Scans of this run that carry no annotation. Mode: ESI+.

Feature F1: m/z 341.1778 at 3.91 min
high: 147.081, 114.038, 229.098, 234.092, 295.164, 226.158, 189.090, 219.082, 289.078, 180.078, 91.057, 190.080, 123.113, 91.952.

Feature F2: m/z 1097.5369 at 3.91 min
high: 381.166. mid: 382.170, 399.174, 400.184. low: 171.023, 383.171, 637.698, 385.193, 381.417, 566.262, 401.163, 874.578, 376.014, 570.566.

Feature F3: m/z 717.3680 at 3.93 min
high: 265.154, 237.129, 173.097, 341.175, 323.163, 359.187, 147.080, 251.142, 209.097, 277.160, 305.152, 253.121, 267.135, 161.095.

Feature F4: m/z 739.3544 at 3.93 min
high: 381.165, 382.169. mid: 399.177, 400.191, 288.088, 558.253, 580.536, 337.126, 422.145, 470.128, 368.121, 381.048, 382.106, 387.932.

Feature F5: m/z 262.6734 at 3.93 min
high: 240.087, 184.111, 222.079, 150.891, 198.110, 239.083, 174.035, 177.097, 252.088, 129.017, 246.104, 100.113, 117.072, 156.021.

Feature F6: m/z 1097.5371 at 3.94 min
high: 381.166. mid: 399.175, 382.171, 400.181. low: 399.132, 745.340, 204.847, 233.034, 236.887, 330.682, 559.236.

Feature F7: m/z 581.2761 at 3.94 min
high: 223.094, 223.128, 222.143, 126.005. mid: 247.091, 499.673, 464.089, 498.206, 224.109, 237.151, 381.161, 330.139, 255.147, 367.110.

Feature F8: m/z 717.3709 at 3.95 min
high: 341.173, 265.157, 237.127, 147.080, 359.183, 313.179, 323.162, 159.081, 171.080, 263.141, 295.167, 277.158, 255.138, 305.151.

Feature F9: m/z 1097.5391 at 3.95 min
high: 381.166. mid: 382.170, 399.175. low: 383.171, 736.850, 400.178.

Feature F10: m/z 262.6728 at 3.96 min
high: 240.088, 213.078, 199.122, 213.131, 124.045, 173.099, 247.029, 117.048, 141.895, 240.119, 220.082, 150.051, 140.055, 226.068.

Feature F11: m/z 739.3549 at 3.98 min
high: 381.166. mid: 399.184, 383.161, 382.166. low: 568.257, 400.185, 383.185, 387.160, 463.099, 381.227, 381.320, 385.130, 695.515, 299.891.

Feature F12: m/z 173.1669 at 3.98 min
high: 90.909, 156.957, 77.001, 98.959, 107.953, 138.956.

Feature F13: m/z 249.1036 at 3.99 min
high: 223.080, 209.073, 164.928, 240.083, 173.002, 161.989, 170.098, 239.085, 161.033, 213.837, 210.091, 174.992, 203.088, 121.987.

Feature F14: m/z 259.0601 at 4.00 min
high: 213.134, 184.123, 199.120, 162.062, 126.047, 87.040. mid: 139.047, 185.189, 237.086, 164.012, 118.047, 251.082, 121.098, 148.053.

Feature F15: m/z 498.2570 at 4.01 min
high: 277.096, 278.105, 259.061, 441.193, 482.044, 235.088, 442.123, 458.241, 58.906, 398.263, 398.144, 299.147, 352.173, 423.204.

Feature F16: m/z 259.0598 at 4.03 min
high: 213.133, 199.124, 240.086, 198.111, 221.084, 98.973, 253.092, 211.110, 166.959, 205.119, 121.952, 132.057, 140.062, 148.046.

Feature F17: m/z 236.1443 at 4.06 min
high: 142.120, 168.059, 198.932, 198.104, 212.957, 124.118, 96.080, 61.904, 138.963, 152.956, 183.112, 138.040, 143.128. mid: 109.067.

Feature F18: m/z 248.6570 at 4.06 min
high: 240.088, 156.068, 210.088, 212.083, 152.947, 185.064, 239.082, 225.091, 163.979, 68.032, 170.096, 125.042, 140.053, 199.083.

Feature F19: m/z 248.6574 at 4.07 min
high: 240.088, 156.066. mid: 241.073, 140.041, 224.051, 199.122, 224.091, 110.125, 225.075, 231.911, 145.956, 103.027, 180.988, 190.948.

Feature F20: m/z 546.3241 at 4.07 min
high: 473.230, 447.243. mid: 213.140, 474.229, 355.853, 448.251, 115.961, 368.889, 334.038, 145.860, 263.128, 401.053, 491.261, 130.957.

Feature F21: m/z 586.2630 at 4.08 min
high: 487.185, 489.186, 378.054, 457.142, 513.162, 515.158, 490.193, 485.144, 310.132, 485.172, 423.046, 421.099, 459.148, 380.063.

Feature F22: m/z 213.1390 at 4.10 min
high: 198.073, 208.080, 194.074, 148.060, 118.045, 134.054, 118.030, 199.083, 156.068, 196.240, 159.056, 205.124, 213.136, 150.048.

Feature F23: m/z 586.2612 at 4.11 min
high: 457.137, 513.159, 485.174, 488.198, 487.176, 310.126, 489.179, 350.160, 232.211, 194.918, 318.892, 586.259, 416.107, 460.182.

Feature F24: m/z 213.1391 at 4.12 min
high: 156.066, 134.059, 180.079, 211.165, 194.041, 127.048, 132.041, 140.055, 165.901, 196.073, 144.850, 104.043. mid: 103.051.

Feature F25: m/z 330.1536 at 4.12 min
high: 192.115, 330.155, 151.040, 109.046. mid: 161.073, 163.094, 135.059, 136.063, 150.078, 178.102, 115.052, 123.061, 151.080, 148.064.

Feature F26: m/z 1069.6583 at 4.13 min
high: 546.313. mid: 547.313, 473.224, 447.246, 548.321. low: 448.247.

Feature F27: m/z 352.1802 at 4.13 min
high: 213.135, 352.179, 246.138, 121.101, 142.089, 312.903, 161.994, 237.933, 259.050, 298.133, 213.163, 287.038, 226.131, 98.088.

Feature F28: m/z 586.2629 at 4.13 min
high: 489.177, 457.145, 485.177, 487.185, 513.166, 514.165, 586.259, 483.133, 350.160, 459.128, 352.164. mid: 482.783, 257.121, 459.142.

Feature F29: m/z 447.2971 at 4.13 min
high: 447.294. mid: 233.128, 322.131, 357.070, 382.129, 221.036, 214.134, 175.148, 213.136, 370.220, 376.856, 263.925, 297.020, 352.171.

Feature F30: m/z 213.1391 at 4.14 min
high: 140.043, 170.114, 211.165, 196.059, 184.070, 112.043, 118.034, 168.074, 156.074, 104.044, 148.058, 170.046, 119.048, 210.065.

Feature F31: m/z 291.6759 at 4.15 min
high: 205.120. mid: 240.086, 156.066, 281.091, 252.086, 218.111, 266.106, 191.103, 242.136, 282.102, 268.080, 118.044, 132.044. low: 253.095.

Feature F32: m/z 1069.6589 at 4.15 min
high: 546.314, 547.317. mid: 447.248, 473.222, 548.319. low: 448.247.

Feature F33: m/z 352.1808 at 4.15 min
high: 213.134. mid: 155.068, 192.127, 217.136, 337.152, 298.119, 164.025, 211.122, 302.133, 94.081, 199.125, 296.109, 314.098, 200.873.

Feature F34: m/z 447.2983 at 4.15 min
high: 447.292. mid: 213.141, 232.952, 204.008, 352.788, 123.113, 257.125, 149.019, 199.125, 286.125, 341.232, 369.207, 337.199, 432.257.

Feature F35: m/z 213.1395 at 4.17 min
high: 132.043, 210.078, 148.059, 198.074, 211.089, 197.084, 180.052, 180.080, 208.049, 169.047, 186.074, 197.057, 168.053, 179.056.

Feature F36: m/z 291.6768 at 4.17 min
high: 205.120. mid: 252.088, 240.085, 283.111, 268.080, 156.069, 206.123, 282.100, 281.094, 148.056, 191.105. low: 280.116, 198.078, 255.106.

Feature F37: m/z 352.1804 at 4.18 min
high: 213.134, 295.092, 350.168. mid: 148.070, 253.094, 311.130, 294.136, 310.131, 157.022, 188.055, 341.242, 302.960, 298.127, 306.911.

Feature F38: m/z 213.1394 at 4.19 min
high: 148.054, 210.071, 199.080, 180.083, 156.068, 198.078, 196.076, 197.077, 171.099, 145.073, 196.048, 140.056, 152.033, 169.062.

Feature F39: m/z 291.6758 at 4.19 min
high: 205.119. mid: 281.096, 191.102, 252.086, 283.109, 282.098, 206.125, 240.090, 268.088, 156.070, 280.079, 239.081, 148.059, 199.078.

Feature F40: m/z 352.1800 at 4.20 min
high: 213.137, 294.140, 173.927, 199.114, 310.124, 184.945, 352.182, 296.109, 316.851, 214.073, 295.112. mid: 313.012, 102.088, 145.049.

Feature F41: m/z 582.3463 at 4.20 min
high: 378.150, 352.179, 379.142, 379.171, 353.184, 485.166, 349.134. mid: 314.980, 487.188, 249.205, 423.066, 310.124, 486.925, 520.226.

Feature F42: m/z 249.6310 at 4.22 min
high: 165.068, 235.090, 185.072, 166.075, 190.061. mid: 206.081, 234.111, 153.073, 133.047, 240.095, 139.050, 175.080, 200.091, 118.047.

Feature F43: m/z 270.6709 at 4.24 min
high: 205.118, 267.090, 253.086, 252.080, 212.132, 224.082, 239.076, 240.082, 255.099. mid: 268.085, 148.053, 238.072, 250.077, 195.068.

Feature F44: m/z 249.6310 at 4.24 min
high: 235.085, 166.078, 185.067, 165.070, 236.089. mid: 149.068, 167.080, 220.079, 207.093, 192.073, 136.039, 115.050, 191.086, 106.063.

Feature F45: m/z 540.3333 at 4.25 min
high: 310.125, 352.169, 353.178. mid: 233.134, 250.901, 223.098, 394.290, 436.230, 354.182, 311.131, 318.917, 428.998, 469.408, 353.204.

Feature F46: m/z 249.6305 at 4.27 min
high: 165.069, 235.089, 166.075. mid: 152.065, 180.079, 185.070, 167.078, 191.077, 217.074, 236.088, 240.086, 207.088, 181.084, 192.079.

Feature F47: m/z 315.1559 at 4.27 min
high: 198.036, 212.052, 252.086, 199.040, 238.065, 180.082. mid: 181.087, 179.076, 254.093, 221.158, 100.121, 115.058, 154.063, 196.084.

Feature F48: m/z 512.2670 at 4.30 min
high: 512.265. mid: 393.227, 266.132, 296.969, 439.166, 171.156, 434.930, 292.902, 359.206, 360.414, 375.910, 377.077, 361.855, 427.153.

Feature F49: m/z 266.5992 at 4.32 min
high: 158.976, 146.096, 192.102, 177.103, 189.138, 172.075, 160.973, 120.081, 132.080, 205.133, 132.055. mid: 105.071, 174.090, 148.073.

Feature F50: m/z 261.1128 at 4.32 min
high: 240.085, 213.138, 252.091, 141.043, 186.054, 100.107, 199.122, 197.810, 99.096, 132.041, 185.110, 198.110, 253.129, 156.074.

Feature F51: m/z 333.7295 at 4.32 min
high: 143.117, 295.092, 98.058, 308.125, 226.123, 278.066, 242.108, 322.142, 250.070. mid: 292.138, 190.088, 205.112, 297.134, 210.105.

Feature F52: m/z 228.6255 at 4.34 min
high: 165.072, 134.046, 166.078, 115.052, 97.073, 153.067, 191.064. mid: 220.081, 207.095, 162.055, 194.071, 118.047, 182.103, 129.069.

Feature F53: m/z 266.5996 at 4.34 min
high: 146.096, 158.974, 100.069, 133.088, 192.104, 162.090, 160.975, 136.073, 162.971, 145.090. mid: 159.092, 134.066, 102.007, 115.056.

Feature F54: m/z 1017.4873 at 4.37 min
high: 520.231. mid: 518.290, 521.237, 522.228, 190.931, 880.279, 449.022, 520.304, 385.998, 355.158. low: 706.905, 101.937, 236.149, 347.896.

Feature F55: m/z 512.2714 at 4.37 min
high: 277.096, 427.174, 440.172, 346.065. mid: 161.083, 235.022, 235.098, 381.029, 123.045, 426.167, 364.134, 437.195, 417.093, 115.018.

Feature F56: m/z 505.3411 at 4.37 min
high: 299.110, 160.115, 401.427, 167.080, 502.257, 326.148, 313.192, 277.097, 430.293, 292.809, 431.896, 264.213, 338.121, 377.231.

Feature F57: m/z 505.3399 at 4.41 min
high: 505.333. mid: 299.112. low: 397.434, 449.309, 237.084, 241.081, 452.166, 183.069, 354.042, 267.879, 468.857, 328.359, 250.274, 424.886.

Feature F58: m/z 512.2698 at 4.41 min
high: 512.268, 277.097, 497.233, 482.217, 466.220. mid: 412.182, 165.074, 277.001, 351.107, 427.167, 439.202, 425.185, 498.232, 163.083.

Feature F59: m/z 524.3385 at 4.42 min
high: 352.176, 310.121, 311.135, 372.995, 353.176, 351.182. mid: 274.170, 462.971, 294.143, 98.098, 294.109, 336.162, 362.245, 353.839.

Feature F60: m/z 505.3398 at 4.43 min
high: 235.175, 265.059, 241.242, 273.070, 291.932, 383.079, 351.279, 353.869, 340.284, 107.856, 146.101, 398.180, 236.144, 257.071.

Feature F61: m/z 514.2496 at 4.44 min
high: 277.098, 427.177, 497.243. mid: 426.165, 482.213, 496.246, 428.185, 118.062, 440.185, 412.131, 498.247, 385.162, 469.203, 155.957.

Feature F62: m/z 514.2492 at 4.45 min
high: 277.096, 278.100, 427.176. mid: 428.169, 207.091, 467.204, 425.162, 370.146, 481.202, 497.249, 453.189, 385.154, 482.235, 278.133.

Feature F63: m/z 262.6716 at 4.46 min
high: 184.111, 213.139, 140.984, 122.058, 168.077, 111.042, 136.934, 140.052, 198.107, 132.046, 196.064, 138.980, 80.972, 128.143.

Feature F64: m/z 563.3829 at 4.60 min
high: 171.138, 208.050, 226.952, 279.095, 286.014, 145.073, 123.117, 267.097, 516.791, 332.204, 331.152, 331.210, 378.001, 250.183.

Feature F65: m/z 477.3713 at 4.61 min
high: 250.175. mid: 251.178, 251.123, 395.049, 370.163, 201.073, 142.013. low: 267.088, 360.149, 401.057, 253.205, 245.112, 233.949, 238.120.

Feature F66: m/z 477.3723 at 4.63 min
high: 250.176, 251.181. mid: 352.179, 253.059, 81.926, 251.135, 307.055, 251.079, 318.057, 132.916, 408.992, 121.983, 225.225, 250.216.

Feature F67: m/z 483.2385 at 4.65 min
high: 366.152, 384.161, 367.155, 298.132, 308.113, 351.137. mid: 336.141, 338.161, 185.785, 323.149, 252.186, 337.375, 377.100, 280.124.

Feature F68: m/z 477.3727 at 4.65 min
high: 250.177. mid: 251.180, 475.286, 274.143, 419.178, 377.254, 45.987, 165.865, 328.875, 332.309, 439.237, 138.043, 141.957, 273.182.

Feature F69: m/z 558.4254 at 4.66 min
high: 198.015, 212.153, 248.859, 384.651, 332.817, 301.078, 401.113, 279.032, 304.875, 314.920, 238.870, 495.266, 137.097, 500.012.

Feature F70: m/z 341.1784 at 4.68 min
high: 147.088, 240.235, 85.112, 161.096, 158.079, 173.091, 68.968, 320.105, 295.120, 160.115, 109.077, 171.076, 127.055, 197.122.

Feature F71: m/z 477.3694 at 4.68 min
high: 250.175, 251.180. mid: 179.062, 140.070, 198.247, 261.950, 368.885, 371.229, 311.191, 429.307, 446.327, 468.120, 422.031, 209.797.

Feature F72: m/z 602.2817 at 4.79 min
high: 386.346, 387.141, 399.937, 545.218, 312.104, 430.248, 232.123, 95.010, 381.132, 524.607, 417.203, 368.878, 503.216, 299.120.

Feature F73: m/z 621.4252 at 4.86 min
high: 621.418. low: 366.919, 174.072, 371.240, 479.984, 327.342, 426.215, 537.393, 562.508, 139.092, 225.195, 419.222, 509.267, 123.120.

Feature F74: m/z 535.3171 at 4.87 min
high: 350.162, 352.178. mid: 409.238, 351.161, 364.171, 312.142, 376.131, 353.172, 377.154, 151.983, 354.177. low: 365.176, 345.299, 170.820.

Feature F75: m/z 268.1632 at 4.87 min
high: 205.118, 240.088, 191.103, 156.067. mid: 168.103, 190.093, 264.086, 183.093, 259.158, 160.082, 174.929, 168.074, 174.032, 118.039.

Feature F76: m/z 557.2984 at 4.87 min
high: 457.199, 372.140, 350.168, 459.188, 288.885, 431.217, 432.219. mid: 350.140, 366.953, 377.451, 352.173, 557.299, 318.054, 174.077.

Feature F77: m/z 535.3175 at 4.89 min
high: 350.162, 352.174. mid: 343.131, 295.232, 351.159, 400.993, 311.275, 195.032, 399.814, 155.991, 193.022, 57.903, 308.939, 429.291.

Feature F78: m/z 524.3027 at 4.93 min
high: 425.227, 352.177, 353.183, 188.156. mid: 354.188, 451.213, 378.150, 426.220, 310.118, 186.938, 408.208, 423.204, 116.103, 100.105.

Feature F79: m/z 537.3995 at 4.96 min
high: 439.241, 352.176, 353.176, 310.142, 379.012. mid: 392.821, 440.447, 159.067, 100.109, 433.139, 179.105, 399.305, 153.052, 365.054.

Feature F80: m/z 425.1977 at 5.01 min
high: 298.129, 268.084. mid: 176.104, 326.124, 212.974, 327.126, 283.113, 299.122, 297.202, 240.083, 221.081, 285.126, 324.113, 329.134.

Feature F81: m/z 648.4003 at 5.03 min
high: 176.108. mid: 325.735, 160.042, 499.158, 353.024, 396.130, 348.030, 289.113, 473.748, 330.128, 466.795, 611.309, 481.128, 345.148.

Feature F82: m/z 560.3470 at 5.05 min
high: 176.107. mid: 177.117, 220.079, 480.526, 133.054, 176.034, 369.900, 457.212, 220.135, 370.869, 415.198, 182.093, 464.171, 137.837.

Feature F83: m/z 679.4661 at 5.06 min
high: 679.464. mid: 568.919, 429.337, 177.142, 359.259, 191.053, 616.092, 70.030, 337.924, 67.973, 598.095, 618.822, 490.869, 658.794.

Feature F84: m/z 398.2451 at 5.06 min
high: 140.998, 313.238, 251.937, 97.991, 352.284, 380.152, 213.890, 232.952, 302.230, 197.111, 327.105, 381.010, 201.093, 102.926.

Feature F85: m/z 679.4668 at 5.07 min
high: 679.461. low: 92.059, 133.084, 541.490, 135.117, 557.060, 151.082, 319.148, 496.454, 438.953, 623.753, 135.003, 371.850, 336.090.

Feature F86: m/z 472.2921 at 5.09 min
high: 378.157, 220.138, 352.179, 281.963. mid: 377.788, 176.107, 294.138, 451.265, 292.047, 129.144, 441.229, 274.084, 374.164, 237.111.

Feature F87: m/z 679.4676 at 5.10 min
high: 679.462. low: 563.108, 273.172, 457.829, 253.141, 262.986, 670.637, 272.909, 394.293, 424.201, 547.653, 133.985, 178.060, 291.163.

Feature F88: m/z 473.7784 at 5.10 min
high: 378.152, 352.174. mid: 353.177, 298.131, 397.234, 379.159, 320.120, 294.143, 310.134, 299.135, 321.082. low: 100.107, 128.143, 294.124.

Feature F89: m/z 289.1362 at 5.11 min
high: 158.058, 157.854, 125.004. mid: 229.113, 128.139, 162.974, 130.071, 158.989, 204.178, 141.062, 77.949, 213.154, 119.934, 107.087.

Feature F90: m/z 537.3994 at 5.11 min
high: 537.401, 141.893, 287.851, 352.190, 230.912, 164.931, 378.154, 311.121, 105.070, 142.115. mid: 456.186, 451.180, 351.134, 420.172.

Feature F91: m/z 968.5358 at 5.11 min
high: 419.216, 518.280, 473.224, 420.222. mid: 895.439, 869.445, 519.290, 421.223, 445.200, 871.457, 870.438, 120.991, 737.369, 896.473.

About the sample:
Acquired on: maXis
This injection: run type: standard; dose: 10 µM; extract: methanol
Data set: NIH Pharmacologically Active Library
